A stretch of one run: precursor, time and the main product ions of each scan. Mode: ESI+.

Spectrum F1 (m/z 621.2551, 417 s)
- picco 603.264: 100
- picco 592.283: 39
- picco 593.313: 25
- picco 507.179: 13
- picco 508.205: 9
- picco 550.346: 8
- picco 602.118: 4
- picco 604.344: 4
- picco 521.298: 4
- picco 436.192: 4

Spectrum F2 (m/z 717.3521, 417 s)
- picco 699.329: 100
- picco 602.325: 64
- picco 700.270: 59
- picco 681.252: 57
- picco 674.789: 35
- picco 682.210: 34
- picco 566.022: 31
- picco 707.462: 28
- picco 698.381: 28
- picco 603.299: 25

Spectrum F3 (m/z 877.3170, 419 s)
- picco 849.383: 100
- picco 730.275: 28
- picco 850.365: 20
- picco 463.151: 15
- picco 387.231: 9
- picco 415.208: 8
- picco 406.137: 6
- picco 612.239: 4
- picco 560.171: 3
- picco 848.444: 3

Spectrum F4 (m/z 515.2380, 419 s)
- picco 497.281: 100
- picco 498.172: 53
- picco 505.897: 49
- picco 491.656: 47
- picco 496.140: 44
- picco 506.766: 29
- picco 443.443: 26
- picco 487.170: 26
- picco 470.068: 19
- picco 449.173: 19

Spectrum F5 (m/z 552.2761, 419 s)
- picco 534.306: 100
- picco 524.267: 87
- picco 453.247: 80
- picco 535.333: 36
- picco 507.191: 28
- picco 525.322: 23
- picco 454.218: 21
- picco 354.202: 11
- picco 396.128: 10
- picco 435.363: 10

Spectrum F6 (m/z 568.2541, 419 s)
- picco 396.228: 100
- picco 453.191: 56
- picco 297.170: 29
- picco 368.224: 26
- picco 454.067: 15
- picco 435.241: 15
- picco 425.242: 15
- picco 397.254: 12
- picco 269.166: 10
- picco 400.175: 10

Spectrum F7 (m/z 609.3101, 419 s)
- picco 591.324: 100
- picco 592.291: 35
- picco 510.222: 14
- picco 581.387: 12
- picco 582.241: 5
- picco 384.260: 4
- picco 492.233: 4
- picco 454.108: 4
- picco 453.215: 3
- picco 593.101: 3

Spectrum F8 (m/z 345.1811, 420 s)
- picco 226.080: 100
- picco 271.149: 95
- picco 243.178: 71
- picco 248.207: 59
- picco 172.124: 50
- picco 169.109: 28
- picco 141.075: 10
- picco 271.988: 9
- picco 328.098: 9
- picco 327.038: 7

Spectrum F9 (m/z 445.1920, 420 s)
- picco 416.284: 100
- picco 429.152: 90
- picco 427.134: 85
- picco 426.177: 83
- picco 375.020: 69
- picco 417.072: 55
- picco 283.212: 48
- picco 401.269: 46
- picco 235.103: 43
- picco 276.111: 29

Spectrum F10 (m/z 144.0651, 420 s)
- picco 116.989: 100
- picco 127.171: 49
- picco 97.995: 11
- picco 88.001: 7

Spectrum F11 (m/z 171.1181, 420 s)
- picco 154.045: 100
- picco 144.120: 59
- picco 155.094: 15
- picco 156.081: 11
- picco 143.118: 7
- picco 152.073: 3
- picco 142.116: 3
- picco 84.880: 3
- picco 144.939: 2
- picco 105.913: 2

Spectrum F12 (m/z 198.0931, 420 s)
- picco 180.101: 100
- picco 154.115: 81
- picco 125.997: 59
- picco 140.864: 55
- picco 111.075: 54
- picco 124.090: 54
- picco 125.090: 46
- picco 169.132: 44
- picco 151.991: 43
- picco 81.928: 42

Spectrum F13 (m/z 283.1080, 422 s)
- picco 239.110: 100
- picco 211.152: 23
- picco 265.072: 22
- picco 247.093: 21
- picco 240.061: 16
- picco 235.108: 16
- picco 223.094: 10
- picco 236.096: 5
- picco 266.089: 5
- picco 248.030: 5

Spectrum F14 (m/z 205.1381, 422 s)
- picco 188.067: 100
- picco 188.781: 1

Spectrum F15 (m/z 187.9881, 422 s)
- picco 146.032: 100
- picco 144.080: 16
- picco 170.032: 4
- picco 142.051: 2
- picco 159.914: 2
- picco 140.947: 1
- picco 146.980: 1
- picco 167.092: 1
- picco 183.059: 1

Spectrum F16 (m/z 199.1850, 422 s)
- picco 153.110: 100
- picco 136.087: 58
- picco 171.137: 44
- picco 154.160: 17
- picco 181.131: 14
- picco 172.109: 6
- picco 67.977: 5
- picco 131.084: 5
- picco 136.957: 5
- picco 128.063: 3

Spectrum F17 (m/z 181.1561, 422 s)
- picco 113.045: 100
- picco 153.121: 66
- picco 136.132: 26
- picco 86.064: 23
- picco 125.050: 11
- picco 69.986: 11
- picco 67.956: 9
- picco 114.081: 9
- picco 154.017: 8
- picco 164.125: 6

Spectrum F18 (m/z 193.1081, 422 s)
- picco 188.126: 100
- picco 117.222: 66
- picco 164.306: 51
- picco 190.261: 40
- picco 166.034: 34

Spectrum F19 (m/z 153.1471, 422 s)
- picco 125.043: 100
- picco 124.126: 58
- picco 84.000: 39
- picco 70.017: 37
- picco 108.148: 23
- picco 81.949: 18
- picco 138.106: 14
- picco 110.914: 10
- picco 136.099: 9
- picco 126.133: 6

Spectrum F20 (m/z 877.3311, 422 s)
- picco 849.330: 100
- picco 730.346: 26
- picco 850.396: 16
- picco 463.219: 14
- picco 387.173: 7
- picco 415.231: 6
- picco 640.253: 5
- picco 406.194: 4
- picco 560.187: 4
- picco 731.273: 4

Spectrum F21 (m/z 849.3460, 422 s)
- picco 730.277: 100
- picco 463.200: 61
- picco 731.306: 59
- picco 387.177: 45
- picco 406.199: 36
- picco 612.277: 22
- picco 464.132: 18
- picco 702.272: 14
- picco 613.295: 12
- picco 388.180: 12

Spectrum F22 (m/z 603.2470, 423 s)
- picco 415.173: 100
- picco 387.226: 39
- picco 506.189: 27
- picco 318.149: 26
- picco 388.234: 18
- picco 416.119: 14
- picco 290.177: 9
- picco 528.308: 5
- picco 268.072: 5
- picco 188.997: 3

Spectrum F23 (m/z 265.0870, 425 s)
- picco 223.148: 100
- picco 235.088: 92
- picco 222.110: 79
- picco 236.073: 61
- picco 247.053: 51
- picco 237.038: 48
- picco 167.107: 35
- picco 211.048: 32
- picco 169.056: 29
- picco 195.031: 29

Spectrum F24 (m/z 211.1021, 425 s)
- picco 193.095: 100
- picco 169.105: 73
- picco 205.030: 18
- picco 206.136: 17
- picco 170.138: 16
- picco 194.125: 15
- picco 167.039: 14
- picco 207.078: 8
- picco 184.986: 3
- picco 182.014: 3

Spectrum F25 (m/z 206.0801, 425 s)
- picco 203.200: 100
- picco 202.133: 46
- picco 201.092: 41
- picco 190.971: 20
- picco 193.082: 15
- picco 174.951: 13

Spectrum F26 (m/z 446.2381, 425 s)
- picco 418.186: 100
- picco 276.116: 50
- picco 429.225: 43
- picco 428.208: 33
- picco 299.185: 27
- picco 419.151: 17
- picco 318.165: 16
- picco 401.198: 15
- picco 333.238: 11
- picco 335.204: 9

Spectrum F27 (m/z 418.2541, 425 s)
- picco 344.164: 100
- picco 401.187: 47
- picco 333.111: 28
- picco 345.137: 16
- picco 316.173: 15
- picco 402.169: 13
- picco 400.204: 11
- picco 299.237: 7
- picco 335.160: 4
- picco 271.126: 4

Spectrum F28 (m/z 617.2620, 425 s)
- picco 599.309: 100
- picco 598.291: 65
- picco 429.207: 45
- picco 580.267: 44
- picco 608.212: 39
- picco 600.213: 38
- picco 581.212: 36
- picco 551.637: 32
- picco 588.200: 29
- picco 402.137: 21

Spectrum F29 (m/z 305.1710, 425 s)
- picco 180.144: 100
- picco 277.167: 55
- picco 195.122: 18
- picco 153.083: 16
- picco 152.111: 14
- picco 167.119: 13
- picco 208.103: 11
- picco 181.155: 10
- picco 235.121: 9
- picco 278.220: 9

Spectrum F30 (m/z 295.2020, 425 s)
- picco 267.160: 100
- picco 198.111: 68
- picco 151.151: 63
- picco 253.118: 28
- picco 268.145: 22
- picco 219.187: 19
- picco 152.161: 10
- picco 199.043: 6
- picco 226.100: 5
- picco 213.136: 4

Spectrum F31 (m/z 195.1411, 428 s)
- picco 167.154: 100
- picco 168.046: 30
- picco 177.073: 23
- picco 189.990: 21
- picco 191.018: 14
- picco 189.040: 7
- picco 176.061: 7
- picco 169.071: 7
- picco 151.964: 7
- picco 138.050: 6

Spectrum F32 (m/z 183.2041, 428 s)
- picco 167.086: 100
- picco 168.095: 92
- picco 178.199: 47
- picco 138.147: 38
- picco 155.165: 36
- picco 179.161: 33
- picco 70.033: 25
- picco 154.122: 15
- picco 169.152: 14
- picco 151.059: 10

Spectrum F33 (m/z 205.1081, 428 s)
- picco 202.351: 100
- picco 178.122: 55
- picco 189.629: 48
- picco 201.278: 35

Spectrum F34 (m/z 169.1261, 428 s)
- picco 141.119: 100
- picco 124.101: 66
- picco 163.048: 5
- picco 150.945: 2
- picco 164.062: 2
- picco 112.113: 2
- picco 140.046: 1

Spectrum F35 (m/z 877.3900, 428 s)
- picco 849.318: 100
- picco 850.264: 33
- picco 730.269: 32
- picco 463.301: 15
- picco 415.186: 9
- picco 387.162: 7
- picco 731.237: 7
- picco 406.137: 7
- picco 560.198: 6
- picco 640.269: 4

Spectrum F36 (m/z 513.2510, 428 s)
- picco 495.089: 100
- picco 477.229: 27
- picco 496.158: 23
- picco 504.678: 22
- picco 446.963: 19
- picco 486.172: 13
- picco 465.288: 12
- picco 245.935: 10
- picco 459.292: 9
- picco 469.194: 8

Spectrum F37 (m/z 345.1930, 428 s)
- picco 226.153: 100
- picco 169.098: 40
- picco 271.190: 26
- picco 243.115: 25
- picco 248.143: 25
- picco 172.149: 20
- picco 141.071: 11
- picco 227.188: 9
- picco 328.208: 9
- picco 243.910: 7

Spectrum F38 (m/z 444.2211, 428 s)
- picco 375.127: 100
- picco 416.223: 86
- picco 426.148: 81
- picco 283.085: 48
- picco 427.172: 42
- picco 396.262: 33
- picco 417.135: 29
- picco 235.063: 26
- picco 425.186: 24
- picco 277.203: 19

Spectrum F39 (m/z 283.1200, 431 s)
- picco 239.093: 100
- picco 265.111: 23
- picco 211.130: 23
- picco 247.079: 21
- picco 240.080: 18
- picco 235.137: 17
- picco 223.144: 10
- picco 236.093: 5
- picco 266.146: 4
- picco 248.059: 4

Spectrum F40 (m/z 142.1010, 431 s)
- picco 86.074: 100
- picco 124.130: 18
- picco 100.007: 17
- picco 113.939: 13
- picco 136.922: 11
- picco 57.979: 11
- picco 116.127: 5

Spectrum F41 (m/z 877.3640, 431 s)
- picco 849.367: 100
- picco 730.297: 32
- picco 850.350: 20
- picco 463.251: 12
- picco 387.210: 7
- picco 415.191: 7
- picco 406.245: 5
- picco 640.267: 5
- picco 731.255: 5
- picco 560.257: 4

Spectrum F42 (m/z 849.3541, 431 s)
- picco 730.246: 100
- picco 463.225: 49
- picco 387.214: 47
- picco 731.337: 46
- picco 406.224: 18
- picco 612.281: 17
- picco 702.372: 15
- picco 388.144: 15
- picco 464.200: 14
- picco 703.332: 12

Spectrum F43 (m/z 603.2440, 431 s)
- picco 415.148: 100
- picco 387.142: 49
- picco 506.173: 29
- picco 416.121: 19
- picco 318.154: 16
- picco 507.252: 9
- picco 388.190: 8
- picco 268.060: 7
- picco 528.240: 7
- picco 336.098: 5

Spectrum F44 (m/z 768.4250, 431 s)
- picco 750.311: 100
- picco 751.336: 97
- picco 732.295: 85
- picco 749.355: 61
- picco 758.466: 36
- picco 740.278: 31
- picco 625.531: 30
- picco 731.330: 26
- picco 699.171: 23
- picco 439.189: 22

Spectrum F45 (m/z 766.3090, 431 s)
- picco 749.213: 100
- picco 748.205: 87
- picco 731.239: 58
- picco 730.133: 53
- picco 719.529: 43
- picco 713.076: 38
- picco 336.188: 34
- picco 651.121: 34
- picco 701.282: 30
- picco 619.471: 25

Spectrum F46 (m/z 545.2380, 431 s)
- picco 527.264: 100
- picco 528.166: 85
- picco 517.490: 72
- picco 536.435: 54
- picco 526.249: 48
- picco 518.425: 46
- picco 509.226: 43
- picco 456.073: 42
- picco 457.072: 41
- picco 470.216: 27

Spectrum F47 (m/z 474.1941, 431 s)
- picco 456.143: 100
- picco 270.095: 25
- picco 457.124: 20
- picco 446.101: 9
- picco 447.175: 7
- picco 327.079: 6
- picco 429.178: 5
- picco 428.277: 5
- picco 271.135: 4
- picco 438.848: 3

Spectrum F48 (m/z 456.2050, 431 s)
- picco 428.230: 100
- picco 358.990: 34
- picco 429.167: 29
- picco 438.196: 19
- picco 439.240: 16
- picco 384.201: 14
- picco 427.163: 13
- picco 286.087: 11
- picco 341.145: 10
- picco 410.115: 9

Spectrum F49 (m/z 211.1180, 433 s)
- picco 193.095: 100
- picco 169.044: 81
- picco 205.021: 31
- picco 206.106: 29
- picco 194.100: 18
- picco 207.185: 15
- picco 170.073: 12
- picco 167.029: 10
- picco 195.086: 3
- picco 168.044: 3

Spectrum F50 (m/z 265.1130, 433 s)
- picco 223.078: 100
- picco 235.072: 81
- picco 222.071: 70
- picco 237.121: 67
- picco 247.030: 64
- picco 236.093: 53
- picco 167.076: 32
- picco 211.129: 31
- picco 195.114: 26
- picco 223.971: 17

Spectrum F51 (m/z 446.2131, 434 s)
- picco 418.250: 100
- picco 276.126: 38
- picco 429.177: 33
- picco 419.221: 28
- picco 428.228: 24
- picco 299.146: 24
- picco 318.154: 17
- picco 333.193: 11
- picco 401.263: 10
- picco 361.153: 10

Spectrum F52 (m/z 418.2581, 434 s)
- picco 344.135: 100
- picco 345.151: 54
- picco 401.160: 52
- picco 333.155: 28
- picco 402.186: 22
- picco 317.105: 17
- picco 316.228: 16
- picco 400.192: 12
- picco 315.155: 8
- picco 299.226: 5

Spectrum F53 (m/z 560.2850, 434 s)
- picco 542.197: 100
- picco 429.205: 84
- picco 541.194: 74
- picco 543.219: 42
- picco 535.977: 37
- picco 412.248: 36
- picco 551.695: 31
- picco 414.283: 31
- picco 550.235: 29
- picco 493.985: 28

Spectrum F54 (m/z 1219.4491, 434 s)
- picco 1201.431: 100
- picco 1202.495: 33
- picco 1191.505: 13
- picco 1104.475: 7
- picco 1183.376: 7
- picco 1173.669: 5
- picco 1009.422: 5
- picco 1175.465: 5
- picco 1122.337: 5
- picco 934.408: 5

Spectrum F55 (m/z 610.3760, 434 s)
- picco 596.480: 100
- picco 536.952: 21
- picco 601.250: 17
- picco 602.089: 12
- picco 505.171: 8
- picco 528.112: 8
- picco 523.151: 7
- picco 383.171: 6
- picco 582.248: 5
- picco 444.128: 5

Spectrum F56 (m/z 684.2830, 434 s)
- picco 666.140: 100
- picco 667.252: 70
- picco 648.249: 67
- picco 649.274: 44
- picco 675.577: 32
- picco 618.313: 29
- picco 636.379: 22
- picco 657.575: 22
- picco 641.449: 20
- picco 567.166: 20

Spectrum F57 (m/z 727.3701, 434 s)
- picco 709.220: 100
- picco 710.259: 98
- picco 692.078: 47
- picco 708.325: 44
- picco 718.095: 42
- picco 699.550: 39
- picco 691.347: 36
- picco 690.351: 28
- picco 718.973: 28
- picco 700.196: 23

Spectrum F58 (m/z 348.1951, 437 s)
- picco 263.101: 100
- picco 330.179: 57
- picco 331.169: 50
- picco 166.109: 45
- picco 329.159: 29
- picco 320.208: 21
- picco 202.154: 19
- picco 301.126: 18
- picco 319.191: 16
- picco 302.138: 14

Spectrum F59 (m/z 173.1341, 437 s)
- picco 155.048: 100
- picco 128.122: 94
- picco 86.071: 68
- picco 125.126: 60
- picco 86.975: 15
- picco 156.039: 12
- picco 117.089: 2
- picco 116.122: 2
- picco 156.961: 1

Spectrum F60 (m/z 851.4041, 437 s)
- picco 823.449: 100
- picco 824.469: 31
- picco 807.458: 30
- picco 808.514: 14
- picco 834.375: 13
- picco 766.507: 13
- picco 833.328: 10
- picco 806.438: 9
- picco 778.322: 8
- picco 790.439: 7

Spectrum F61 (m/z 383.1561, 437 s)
- picco 286.141: 100
- picco 287.066: 18
- picco 173.044: 11
- picco 116.104: 6
- picco 174.052: 5
- picco 171.023: 4
- picco 296.176: 4
- picco 354.169: 4
- picco 211.003: 4
- picco 142.915: 3

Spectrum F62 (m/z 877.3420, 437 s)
- picco 849.340: 100
- picco 730.299: 33
- picco 850.355: 25
- picco 463.252: 14
- picco 731.336: 9
- picco 859.231: 6
- picco 406.160: 5
- picco 702.364: 4
- picco 560.255: 4
- picco 640.285: 4

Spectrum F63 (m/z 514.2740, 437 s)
- picco 496.295: 100
- picco 497.140: 96
- picco 495.267: 50
- picco 479.271: 41
- picco 486.315: 37
- picco 487.175: 37
- picco 477.219: 29
- picco 449.216: 28
- picco 504.877: 27
- picco 505.949: 25

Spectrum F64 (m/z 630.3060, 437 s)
- picco 602.248: 100
- picco 612.259: 73
- picco 517.218: 37
- picco 502.250: 28
- picco 603.161: 22
- picco 613.257: 18
- picco 585.325: 16
- picco 559.321: 14
- picco 431.211: 14
- picco 403.191: 10

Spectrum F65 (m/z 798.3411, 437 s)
- picco 780.418: 100
- picco 781.252: 52
- picco 762.321: 50
- picco 702.325: 36
- picco 763.352: 33
- picco 786.723: 27
- picco 732.229: 22
- picco 781.943: 21
- picco 657.894: 14
- picco 709.891: 13

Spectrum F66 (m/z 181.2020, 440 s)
- picco 153.131: 100
- picco 68.075: 5
- picco 113.146: 2
- picco 125.082: 1

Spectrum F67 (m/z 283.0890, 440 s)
- picco 239.100: 100
- picco 265.093: 24
- picco 211.148: 24
- picco 247.082: 21
- picco 235.137: 17
- picco 240.059: 16
- picco 223.103: 11
- picco 236.096: 5
- picco 266.056: 5
- picco 237.133: 5

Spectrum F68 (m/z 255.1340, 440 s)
- picco 227.097: 100
- picco 237.025: 50
- picco 135.959: 32
- picco 223.994: 30
- picco 228.023: 28
- picco 214.188: 23
- picco 150.962: 23
- picco 199.203: 21
- picco 164.019: 21
- picco 226.135: 20

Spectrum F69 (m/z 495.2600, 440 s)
- picco 467.236: 100
- picco 477.248: 40
- picco 466.353: 15
- picco 476.245: 14
- picco 450.188: 13
- picco 468.227: 12
- picco 382.218: 12
- picco 396.217: 8
- picco 478.208: 7
- picco 311.175: 5

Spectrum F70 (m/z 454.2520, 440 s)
- picco 339.215: 100
- picco 286.137: 86
- picco 311.203: 69
- picco 436.272: 42
- picco 367.184: 33
- picco 229.162: 28
- picco 340.210: 23
- picco 226.114: 18
- picco 312.253: 17
- picco 408.179: 12

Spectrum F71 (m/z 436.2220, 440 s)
- picco 408.261: 100
- picco 409.162: 29
- picco 226.104: 14
- picco 323.156: 10
- picco 268.103: 8
- picco 418.149: 7
- picco 419.225: 6
- picco 339.238: 5
- picco 294.105: 5
- picco 311.261: 5

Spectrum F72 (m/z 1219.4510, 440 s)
- picco 1201.435: 100
- picco 1202.455: 66
- picco 1191.475: 16
- picco 1184.419: 16
- picco 1009.375: 13
- picco 1183.395: 11
- picco 1122.494: 11
- picco 1175.498: 10
- picco 1157.384: 8
- picco 1104.434: 8

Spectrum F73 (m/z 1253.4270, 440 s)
- picco 1065.328: 100
- picco 1066.381: 49
- picco 1083.391: 44
- picco 603.279: 40
- picco 633.268: 31
- picco 1047.374: 29
- picco 828.299: 22
- picco 1048.349: 21
- picco 885.256: 20
- picco 1038.364: 15

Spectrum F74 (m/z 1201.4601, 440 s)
- picco 1183.418: 100
- picco 1184.436: 76
- picco 1104.396: 52
- picco 1105.468: 34
- picco 1173.524: 27
- picco 1165.418: 24
- picco 991.339: 24
- picco 1174.433: 17
- picco 1087.474: 17
- picco 1166.479: 14

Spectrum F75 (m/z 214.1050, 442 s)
- picco 168.044: 100
- picco 154.103: 23
- picco 196.111: 14
- picco 170.100: 7
- picco 169.051: 7
- picco 172.114: 4
- picco 155.069: 1
- picco 186.125: 1

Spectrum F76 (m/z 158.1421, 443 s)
- picco 143.053: 100
- picco 130.064: 27
- picco 117.139: 24
- picco 144.048: 10
- picco 131.091: 9
- picco 141.094: 4
- picco 132.004: 2
- picco 118.046: 2
- picco 141.868: 2
- picco 140.117: 1

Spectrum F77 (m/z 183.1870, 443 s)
- picco 155.157: 100
- picco 87.055: 48
- picco 154.168: 41
- picco 86.093: 38
- picco 153.155: 37
- picco 70.081: 8
- picco 156.141: 7
- picco 71.013: 6
- picco 114.040: 4
- picco 69.011: 3

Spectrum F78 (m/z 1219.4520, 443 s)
- picco 1201.422: 100
- picco 1202.491: 58
- picco 1183.474: 16
- picco 1191.536: 15
- picco 1122.328: 8
- picco 1175.370: 7
- picco 1184.440: 7
- picco 991.267: 7
- picco 1072.403: 6
- picco 992.333: 6

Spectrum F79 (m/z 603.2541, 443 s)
- picco 415.143: 100
- picco 387.219: 77
- picco 416.210: 36
- picco 506.195: 24
- picco 318.119: 19
- picco 319.119: 15
- picco 516.172: 12
- picco 528.171: 11
- picco 593.130: 11
- picco 435.286: 10

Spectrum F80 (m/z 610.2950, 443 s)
- picco 286.132: 100
- picco 343.146: 39
- picco 422.178: 24
- picco 189.065: 13
- picco 394.237: 12
- picco 287.095: 11
- picco 268.040: 7
- picco 592.284: 6
- picco 495.282: 6
- picco 535.228: 4

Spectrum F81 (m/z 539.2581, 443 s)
- picco 521.308: 100
- picco 522.343: 13
- picco 408.099: 11
- picco 511.308: 9
- picco 238.032: 6
- picco 503.179: 5
- picco 493.526: 5
- picco 438.281: 4
- picco 477.218: 4
- picco 495.252: 4

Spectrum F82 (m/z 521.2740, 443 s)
- picco 408.192: 100
- picco 493.253: 66
- picco 503.226: 55
- picco 476.276: 22
- picco 379.186: 21
- picco 477.288: 20
- picco 409.057: 18
- picco 494.196: 12
- picco 351.140: 11
- picco 238.112: 10

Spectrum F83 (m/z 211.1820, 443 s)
- picco 193.094: 100
- picco 169.019: 70
- picco 205.090: 29
- picco 206.059: 23
- picco 167.077: 15
- picco 169.979: 15
- picco 193.944: 14
- picco 206.956: 5
- picco 185.128: 4
- picco 183.164: 3

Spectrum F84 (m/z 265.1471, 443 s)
- picco 235.084: 100
- picco 223.154: 89
- picco 236.123: 78
- picco 237.082: 75
- picco 222.078: 71
- picco 195.026: 44
- picco 247.155: 43
- picco 167.056: 39
- picco 211.080: 37
- picco 169.030: 25

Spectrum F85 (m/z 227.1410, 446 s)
- picco 181.131: 100
- picco 199.147: 49
- picco 209.163: 46
- picco 182.129: 13
- picco 200.162: 6
- picco 210.029: 5
- picco 212.153: 3
- picco 143.012: 3
- picco 67.983: 2

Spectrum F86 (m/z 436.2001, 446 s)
- picco 418.194: 100
- picco 408.226: 78
- picco 419.239: 56
- picco 390.128: 52
- picco 337.231: 41
- picco 392.184: 40
- picco 417.144: 31
- picco 407.143: 28
- picco 389.148: 28
- picco 391.143: 27

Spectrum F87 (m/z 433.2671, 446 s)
- picco 415.203: 100
- picco 416.181: 83
- picco 405.183: 45
- picco 373.173: 23
- picco 369.204: 18
- picco 376.285: 16
- picco 406.207: 15
- picco 417.158: 15
- picco 364.143: 14
- picco 425.209: 14

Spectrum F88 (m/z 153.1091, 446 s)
- picco 69.967: 100
- picco 124.141: 64
- picco 86.098: 60
- picco 67.977: 7
- picco 111.115: 4
- picco 136.116: 2
- picco 125.076: 1

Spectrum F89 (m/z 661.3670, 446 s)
- picco 633.335: 100
- picco 643.273: 47
- picco 634.284: 46
- picco 493.313: 26
- picco 451.211: 22
- picco 436.227: 15
- picco 394.277: 14
- picco 644.331: 10
- picco 519.402: 8
- picco 548.236: 7

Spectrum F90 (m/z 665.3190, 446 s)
- picco 550.284: 100
- picco 493.297: 53
- picco 551.268: 20
- picco 522.311: 19
- picco 383.272: 19
- picco 532.274: 17
- picco 494.294: 15
- picco 465.306: 13
- picco 440.286: 10
- picco 533.283: 5

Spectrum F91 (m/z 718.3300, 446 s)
- picco 700.341: 100
- picco 701.309: 48
- picco 690.335: 46
- picco 451.181: 21
- picco 493.266: 17
- picco 436.171: 17
- picco 550.294: 16
- picco 691.274: 15
- picco 621.217: 14
- picco 508.180: 13

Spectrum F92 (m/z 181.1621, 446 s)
- picco 153.163: 100
- picco 86.088: 77
- picco 70.034: 14
- picco 125.062: 12
- picco 154.130: 12
- picco 136.027: 11
- picco 96.052: 11
- picco 163.120: 11
- picco 67.999: 6
- picco 124.093: 3

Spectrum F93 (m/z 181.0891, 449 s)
- picco 153.174: 100
- picco 69.969: 11
- picco 136.141: 6
- picco 67.988: 6
- picco 154.038: 2
- picco 124.128: 2

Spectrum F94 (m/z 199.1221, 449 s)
- picco 86.059: 100
- picco 136.120: 37
- picco 153.075: 31
- picco 171.104: 19
- picco 154.159: 13
- picco 181.180: 13
- picco 143.031: 13
- picco 67.992: 4
- picco 172.007: 3
- picco 155.053: 1

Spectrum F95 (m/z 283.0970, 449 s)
- picco 239.084: 100
- picco 211.106: 22
- picco 265.102: 22
- picco 247.138: 22
- picco 235.123: 18
- picco 240.036: 18
- picco 223.126: 10
- picco 236.130: 6
- picco 266.074: 5
- picco 248.097: 4

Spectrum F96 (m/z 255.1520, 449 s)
- picco 237.078: 100
- picco 209.109: 53
- picco 228.197: 36
- picco 212.031: 31
- picco 238.053: 30
- picco 165.069: 28
- picco 210.079: 28
- picco 226.129: 27
- picco 239.105: 24
- picco 211.027: 20

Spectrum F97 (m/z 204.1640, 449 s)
- picco 176.118: 100
- picco 70.039: 70
- picco 159.111: 44
- picco 95.002: 37
- picco 187.081: 30
- picco 134.111: 17
- picco 177.112: 15
- picco 160.097: 11
- picco 149.108: 10
- picco 77.954: 10

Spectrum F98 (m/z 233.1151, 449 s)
- picco 147.029: 100
- picco 206.122: 83
- picco 204.116: 74
- picco 214.217: 57
- picco 205.139: 53
- picco 215.209: 29
- picco 186.031: 22
- picco 202.156: 18
- picco 191.136: 17
- picco 188.053: 16

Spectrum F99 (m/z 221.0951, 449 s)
- picco 206.122: 100
- picco 218.086: 45
- picco 176.149: 29
- picco 193.177: 23
- picco 219.160: 22
- picco 181.070: 21
- picco 179.031: 19
- picco 192.112: 16
- picco 133.920: 15
- picco 216.242: 14

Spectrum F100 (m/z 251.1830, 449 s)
- picco 197.084: 100
- picco 233.105: 97
- picco 221.128: 86
- picco 223.108: 55
- picco 220.127: 48
- picco 182.059: 31
- picco 219.139: 27
- picco 234.053: 21
- picco 222.112: 20
- picco 198.055: 12

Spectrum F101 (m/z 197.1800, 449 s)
- picco 167.050: 100
- picco 169.064: 70
- picco 192.209: 29
- picco 191.124: 27
- picco 193.113: 25
- picco 167.947: 16
- picco 190.194: 16
- picco 185.127: 14
- picco 169.970: 9
- picco 180.122: 5

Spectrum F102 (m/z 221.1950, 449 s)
- picco 206.101: 100
- picco 218.120: 69
- picco 217.128: 60
- picco 219.104: 54
- picco 216.115: 31
- picco 207.114: 22
- picco 178.150: 10
- picco 182.161: 10
- picco 181.128: 9
- picco 193.160: 9

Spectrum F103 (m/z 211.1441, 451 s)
- picco 193.055: 100
- picco 169.158: 79
- picco 206.176: 37
- picco 205.109: 37
- picco 194.000: 25
- picco 166.985: 20
- picco 207.198: 16
- picco 170.013: 8
- picco 183.101: 7
- picco 185.026: 6

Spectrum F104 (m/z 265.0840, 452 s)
- picco 223.050: 100
- picco 236.104: 87
- picco 235.085: 78
- picco 222.091: 72
- picco 247.103: 71
- picco 237.144: 59
- picco 211.111: 43
- picco 195.059: 36
- picco 167.116: 31
- picco 247.994: 20

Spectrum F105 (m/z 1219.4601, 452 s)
- picco 1201.463: 100
- picco 1202.395: 39
- picco 1072.372: 11
- picco 1175.373: 10
- picco 1104.379: 9
- picco 1191.490: 8
- picco 1015.357: 7
- picco 919.361: 6
- picco 1183.695: 5
- picco 1123.468: 5

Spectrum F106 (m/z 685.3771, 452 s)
- picco 667.497: 100
- picco 666.296: 61
- picco 668.258: 38
- picco 648.106: 33
- picco 649.218: 22
- picco 672.317: 16
- picco 656.067: 10
- picco 589.148: 10
- picco 657.176: 9
- picco 631.196: 9

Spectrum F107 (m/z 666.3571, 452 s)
- picco 648.306: 100
- picco 618.293: 21
- picco 649.396: 18
- picco 591.325: 9
- picco 619.352: 7
- picco 592.112: 7
- picco 642.301: 6
- picco 573.723: 6
- picco 580.653: 6
- picco 302.124: 5

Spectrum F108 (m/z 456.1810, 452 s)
- picco 286.175: 100
- picco 341.157: 62
- picco 438.138: 21
- picco 342.184: 20
- picco 171.002: 16
- picco 287.096: 15
- picco 266.077: 8
- picco 399.284: 8
- picco 284.053: 6
- picco 439.088: 5

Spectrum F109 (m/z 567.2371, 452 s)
- picco 549.232: 100
- picco 548.131: 78
- picco 539.205: 40
- picco 550.166: 37
- picco 530.163: 24
- picco 453.351: 23
- picco 538.014: 23
- picco 559.261: 22
- picco 557.562: 21
- picco 508.224: 21

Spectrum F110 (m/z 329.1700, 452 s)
- picco 254.105: 100
- picco 226.175: 21
- picco 255.224: 18
- picco 155.021: 15
- picco 127.097: 6
- picco 175.118: 6
- picco 311.257: 4
- picco 312.109: 2
- picco 227.182: 2

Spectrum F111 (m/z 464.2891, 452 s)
- picco 436.286: 100
- picco 437.259: 23
- picco 446.315: 14
- picco 268.124: 11
- picco 254.117: 9
- picco 377.200: 7
- picco 322.138: 6
- picco 183.104: 5
- picco 226.203: 5
- picco 367.325: 4

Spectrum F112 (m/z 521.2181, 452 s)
- picco 503.236: 100
- picco 452.167: 78
- picco 493.266: 49
- picco 504.200: 47
- picco 492.349: 21
- picco 494.142: 21
- picco 502.116: 19
- picco 406.216: 18
- picco 446.223: 17
- picco 485.086: 17

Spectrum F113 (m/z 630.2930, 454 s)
- picco 602.322: 100
- picco 612.296: 97
- picco 517.188: 39
- picco 502.248: 24
- picco 585.239: 16
- picco 431.231: 14
- picco 603.308: 13
- picco 613.347: 11
- picco 559.264: 11
- picco 318.095: 8

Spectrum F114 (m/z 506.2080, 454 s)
- picco 318.131: 100
- picco 189.083: 34
- picco 336.178: 28
- picco 171.116: 15
- picco 431.130: 13
- picco 319.105: 13
- picco 488.205: 7
- picco 290.182: 5
- picco 432.113: 3
- picco 261.111: 3

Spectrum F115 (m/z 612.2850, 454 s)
- picco 449.234: 100
- picco 569.315: 75
- picco 421.181: 55
- picco 336.220: 47
- picco 594.304: 38
- picco 450.177: 37
- picco 584.200: 34
- picco 499.299: 32
- picco 482.220: 25
- picco 308.125: 24

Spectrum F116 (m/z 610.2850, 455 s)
- picco 286.103: 100
- picco 343.190: 28
- picco 422.187: 17
- picco 189.039: 16
- picco 287.130: 15
- picco 592.320: 12
- picco 535.343: 8
- picco 344.006: 6
- picco 593.478: 5
- picco 267.978: 4

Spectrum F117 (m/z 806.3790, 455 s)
- picco 788.286: 100
- picco 789.119: 78
- picco 787.311: 57
- picco 797.379: 44
- picco 754.376: 38
- picco 673.310: 37
- picco 769.265: 37
- picco 771.411: 32
- picco 618.866: 32
- picco 763.505: 32

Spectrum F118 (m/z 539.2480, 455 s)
- picco 521.333: 100
- picco 522.162: 14
- picco 511.174: 11
- picco 503.247: 9
- picco 238.113: 8
- picco 495.250: 6
- picco 520.412: 6
- picco 522.770: 6
- picco 329.284: 6
- picco 464.207: 5

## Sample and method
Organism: Trichophyton erinacei
MS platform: Orbitrap Fusion
This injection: material: culture broth extract; strain: IMI 101051; medium: Sabouraud dextrose broth; extract: HP-20 resin, acetone eluate
Project: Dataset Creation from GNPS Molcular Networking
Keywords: Hedgehog, Trichophyton, Benzylpenicillin
Accession: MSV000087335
